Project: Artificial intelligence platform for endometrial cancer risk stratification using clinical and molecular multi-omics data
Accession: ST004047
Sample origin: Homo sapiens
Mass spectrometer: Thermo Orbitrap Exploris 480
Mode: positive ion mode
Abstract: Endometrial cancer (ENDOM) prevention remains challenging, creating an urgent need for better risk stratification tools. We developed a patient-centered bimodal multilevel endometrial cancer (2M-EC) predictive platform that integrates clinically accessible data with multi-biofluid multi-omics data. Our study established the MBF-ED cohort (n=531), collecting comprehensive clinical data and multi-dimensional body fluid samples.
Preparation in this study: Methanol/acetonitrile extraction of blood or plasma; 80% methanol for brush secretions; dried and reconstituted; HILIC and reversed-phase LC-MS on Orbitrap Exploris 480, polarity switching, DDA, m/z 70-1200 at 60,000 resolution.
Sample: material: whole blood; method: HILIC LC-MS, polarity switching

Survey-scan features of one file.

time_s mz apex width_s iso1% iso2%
47 90.067 1.3e7 3 - -
47 89.843 1.1e7 3 - -
47 820.525 9.4e6 3 - -
47 705.486 6.9e6 3 - -
48 262.238 1.1e7 3 - -
48 774.562 6.6e6 2 - -
49 274.274 2.2e8 4 18 -
49 218.212 1.5e7 3 - -
50 123.055 4.0e7 13 7 -
50 318.300 3.4e7 4 24 -
50 195.123 9.6e6 13 9 -
50 102.128 8.7e6 62 7 -
52 246.243 3.4e7 3 17 -
54 100.076 4.9e7 11 5 -
56 290.269 1.1e8 3 17 2
57 74.097 1.8e7 10 - -
58 275.049 1.1e7 4 17 -
58 214.253 8.0e6 4 14 -
58 185.129 3.2e7 17 10 -
58 302.306 1.8e7 7 18 2
58 279.232 1.0e7 38 - -
59 218.212 6.6e6 3 - -
60 617.475 7.0e6 38 - -
61 274.274 1.2e8 7 18 2
61 559.472 9.5e6 36 42 -
62 577.483 1.2e7 23 44 -
62 239.149 7.4e6 15 - -
63 246.243 2.5e7 9 16 -
63 126.091 8.3e6 17 9 -
66 262.238 1.2e7 5 12 -
68 318.300 1.4e7 14 20 3
68 74.097 1.8e7 7 - -
71 153.066 4.8e7 13 8 -
71 74.097 1.8e7 3 - -
74 249.196 7.1e6 17 19 16
76 154.050 1.2e7 11 9 -
76 74.097 1.9e7 9 - -
77 290.269 5.7e7 15 18 2
82 792.590 1.5e7 22 51 -
82 275.049 7.2e6 22 - -
